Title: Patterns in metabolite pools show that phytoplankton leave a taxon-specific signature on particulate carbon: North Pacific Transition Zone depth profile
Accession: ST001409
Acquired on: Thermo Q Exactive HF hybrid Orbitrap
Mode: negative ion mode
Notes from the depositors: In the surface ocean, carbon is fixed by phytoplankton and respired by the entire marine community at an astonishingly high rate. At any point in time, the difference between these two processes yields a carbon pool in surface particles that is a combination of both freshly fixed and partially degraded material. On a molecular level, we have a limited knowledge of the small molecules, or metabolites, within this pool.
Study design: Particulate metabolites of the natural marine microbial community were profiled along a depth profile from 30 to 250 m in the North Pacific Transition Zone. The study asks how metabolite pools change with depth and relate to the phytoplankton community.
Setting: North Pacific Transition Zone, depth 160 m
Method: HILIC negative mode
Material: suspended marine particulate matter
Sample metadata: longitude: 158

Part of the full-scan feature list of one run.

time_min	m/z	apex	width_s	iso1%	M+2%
16.00	76.990	1.8e6	65	-	-
16.00	60.983	1.1e6	21	-	-
16.00	61.002	8.3e5	8	-	-
16.03	114.935	8.2e5	14	-	-
16.10	133.984	1.1e6	34	-	-
16.10	60.983	7.3e5	5	-	-
16.22	60.983	9.4e5	7	-	-
16.24	114.935	7.8e5	5	-	-
16.34	83.024	9.0e5	5	-	-
16.36	61.001	1.0e6	14	-	-
16.39	60.870	6.7e5	12	-	-
16.45	61.017	7.3e5	9	-	-
16.46	106.040	4.4e6	4	-	-
16.46	107.035	2.2e6	4	-	-
16.46	109.040	9.9e5	5	-	-
16.46	145.051	8.4e5	4	-	-
16.46	132.056	8.1e5	4	-	-
16.46	131.036	7.2e5	4	-	-
16.46	91.029	5.1e5	4	-	-
16.46	118.040	4.9e5	4	-	-
16.48	60.983	9.0e5	5	-	-
16.54	133.984	1.3e6	44	-	-
16.55	98.966	4.7e6	10	-	-
16.57	61.017	4.5e5	7	-	-
16.58	60.967	8.5e5	10	-	-
16.58	61.017	8.4e5	10	-	-
16.64	114.935	8.1e5	41	-	-
16.67	60.983	9.3e5	10	-	-
16.67	60.870	6.6e5	10	-	-
16.69	98.966	4.6e6	12	-	-
16.75	116.928	1.2e6	55	-	-
16.75	132.056	7.9e5	7	-	-
16.79	61.001	6.0e5	4	-	-
16.84	61.001	1.1e6	68	-	-
16.93	60.870	6.9e5	7	-	-
17.00	133.984	1.5e6	5	-	-
17.05	60.870	6.4e5	7	-	-
17.12	107.035	9.0e5	7	-	-
17.14	114.935	8.6e5	35	-	-
17.15	134.981	1.5e6	117	-	-
17.18	61.017	8.8e5	16	-	-
17.20	98.966	5.9e6	83	-	-
17.21	106.040	3.9e6	5	5	-
17.21	83.024	1.1e6	8	-	-
17.21	132.056	6.4e5	5	-	-
17.21	68.013	5.1e5	18	-	-
17.21	136.051	4.8e5	4	-	-
17.21	61.017	4.7e5	11	-	-
17.24	76.990	2.1e6	127	-	-
17.24	133.984	1.5e6	61	-	-
17.26	123.901	1.5e6	83	-	-
17.26	60.870	6.5e5	6	-	-
17.27	60.982	9.7e5	6	-	-
17.27	135.944	6.3e5	50	-	-
17.29	60.967	9.0e5	8	-	-
17.30	60.983	1.1e6	14	-	-
17.33	60.870	6.1e5	5	-	-
17.36	136.939	1.6e6	63	-	-
17.39	60.983	1.0e6	10	-	-
17.45	61.017	8.8e5	9	-	-
17.45	60.870	6.8e5	17	-	-
17.53	60.983	1.0e6	13	-	-
17.54	125.899	6.9e5	102	-	-
17.57	90.970	1.8e6	62	-	-
17.59	123.901	1.4e6	74	-	-
17.68	61.018	4.9e5	14	-	-
17.78	116.928	2.6e6	13	-	-
17.81	60.983	5.1e5	8	-	-
17.83	106.040	4.4e6	5	-	-
17.83	107.035	1.5e6	5	-	-
17.83	109.040	1.3e6	9	-	-
17.83	83.024	1.3e6	4	-	-
17.83	60.967	1.1e6	6	-	-
17.83	132.056	8.0e5	9	-	-
17.83	91.029	7.0e5	5	-	-
17.83	145.051	5.9e5	5	-	-
17.83	92.024	5.0e5	4	-	-
17.96	60.983	1.1e6	20	-	-
17.98	61.017	1.0e6	5	-	-
18.01	134.981	1.7e6	66	-	-
18.04	96.959	6.2e6	13	-	-
18.04	114.935	8.5e5	5	-	-
18.07	61.002	6.4e5	5	-	-
18.08	60.983	1.0e6	9	-	-
18.08	60.870	7.0e5	11	-	-
18.10	133.984	1.3e6	4	6	-
18.14	106.040	2.9e6	20	-	-
18.14	107.035	1.1e6	14	-	-
18.14	132.056	6.6e5	6	-	-
18.19	61.018	4.5e5	4	-	-
18.25	96.959	5.1e6	8	-	-
18.28	60.870	6.3e5	8	-	-
18.34	83.024	8.6e5	7	-	-
18.35	60.983	1.0e6	25	-	-
18.41	61.001	1.1e6	92	-	-
18.41	125.899	5.2e5	39	-	-
18.49	60.870	6.9e5	29	-	-
18.50	60.967	1.0e6	6	-	-
18.59	106.040	2.7e6	9	-	-
18.59	107.035	9.9e5	10	-	-
18.59	132.056	7.3e5	5	-	-
18.70	83.024	1.1e6	12	-	-
18.70	68.013	5.1e5	6	-	-
18.74	114.935	8.8e5	83	-	-
18.82	123.901	1.1e6	5	-	-
18.83	61.002	5.5e5	8	-	-
18.88	98.966	3.5e6	27	-	-
18.89	96.959	3.3e6	4	-	-
18.89	125.899	5.1e5	21	-	-
18.92	60.870	4.8e5	10	-	-
18.97	134.981	1.7e6	52	-	-
19.00	133.984	1.5e6	58	-	-
19.07	60.983	1.0e6	11	-	-
19.09	106.040	2.5e6	18	-	-
19.09	61.017	1.0e6	11	-	-
19.09	107.035	9.3e5	6	-	-
19.10	60.967	1.2e6	14	-	-
19.13	62.996	7.2e6	646	-	-
19.16	60.870	7.3e5	6	-	-
19.18	61.996	9.8e5	626	-	-
19.18	61.018	4.6e5	14	-	-
19.25	106.040	2.9e6	4	-	-
19.27	76.990	2.1e6	58	-	-
19.30	60.870	6.1e5	5	-	-
19.33	60.983	1.1e6	11	-	-
19.34	125.899	4.8e5	86	-	-
19.42	60.870	6.2e5	10	-	-
19.43	134.981	1.5e6	5	-	-
19.46	90.970	2.0e6	61	-	-
19.60	61.001	6.2e5	9	-	-
19.61	60.870	5.1e5	21	-	-
19.63	114.935	8.0e5	22	-	-
19.64	102.988	1.3e6	261	-	-
19.69	106.040	2.8e6	20	-	-
19.73	134.981	1.6e6	18	-	-
19.81	98.966	2.1e6	10	-	-
19.81	60.983	1.2e6	27	-	-
19.81	61.017	8.8e5	7	-	-
19.82	60.967	1.2e6	17	-	-
19.84	132.056	8.6e5	16	-	-
19.84	145.051	6.6e5	7	-	-
19.86	107.035	1.5e6	15	-	-
19.87	61.017	8.4e5	13	-	-
19.90	109.040	1.7e6	16	-	-
19.90	83.024	1.3e6	7	-	-
19.90	135.944	6.0e5	222	-	-
19.90	148.051	5.7e5	7	-	-
19.90	131.035	5.1e5	21	-	-
19.92	102.988	1.4e6	72	-	-
19.93	60.983	9.8e5	5	-	-
19.98	107.035	1.1e6	11	-	-
20.00	114.935	8.9e5	127	-	-
20.02	60.983	1.1e6	10	-	-
20.05	60.870	6.4e5	5	-	-
20.08	61.017	7.4e5	6	-	-
20.11	98.966	2.3e6	21	-	-
20.14	60.983	1.1e6	20	-	-
20.34	76.990	2.2e6	110	-	-
20.34	60.983	1.1e6	7	-	-
20.37	148.961	6.5e5	366	-	-
20.38	98.966	2.0e6	13	-	-
20.43	60.983	1.1e6	18	-	-
20.46	83.024	1.4e6	5	-	-
20.46	107.035	1.1e6	7	-	-
20.46	92.024	5.6e5	5	-	-
20.46	136.051	5.3e5	5	-	-
20.46	65.013	5.0e5	4	-	-
20.49	61.017	1.0e6	13	-	-
20.50	60.967	1.2e6	11	-	-
20.61	61.002	5.6e5	14	-	-
20.62	98.966	2.1e6	11	-	-
20.65	60.870	6.9e5	25	-	-
20.65	68.013	6.2e5	12	-	-
20.68	134.981	1.7e6	57	-	-
20.68	60.983	9.6e5	10	-	-
20.70	145.051	6.5e5	5	-	-
20.70	136.051	5.7e5	18	-	-
20.70	148.051	5.0e5	15	-	-
20.70	107.024	4.5e5	5	-	-
20.71	98.966	2.6e6	47	-	-
20.76	90.970	2.0e6	54	-	-
20.77	61.995	1.0e7	646	-	-
20.77	75.993	2.1e6	396	-	-
20.91	60.967	1.1e6	9	-	-
20.92	60.983	1.1e6	18	-	-
20.95	60.870	6.1e5	7	-	-
20.95	61.002	5.2e5	4	-	-
21.06	60.967	9.4e5	5	-	-
21.07	61.017	8.2e5	5	-	-
21.10	145.051	6.3e5	9	-	-
21.15	133.984	1.6e6	166	7	-
21.18	74.993	1.4e7	399	-	-
21.18	134.981	1.7e6	49	-	-
21.19	134.035	4.7e5	9	-	-
21.21	61.001	8.3e5	8	-	-
21.22	60.967	9.5e5	10	-	-
21.22	60.982	8.7e5	4	-	-
21.30	132.983	6.1e6	385	-	-
21.34	76.990	2.1e6	13	-	-
21.36	60.983	1.2e6	32	-	-
21.40	90.970	2.1e6	17	-	-
21.49	106.040	5.4e6	9	-	-
21.49	131.036	5.4e5	6	-	-
21.49	120.056	5.0e5	8	-	-
21.57	60.967	1.1e6	15	-	-
21.58	134.981	1.6e6	15	-	-
21.58	60.870	7.4e5	10	-	-
21.66	60.983	9.9e5	8	-	-
21.73	60.967	9.3e5	4	-	-
21.79	60.983	1.1e6	12	-	-
21.84	61.002	5.1e5	10	-	-
21.91	60.870	7.8e5	13	-	-
21.96	100.985	1.7e6	8	-	-
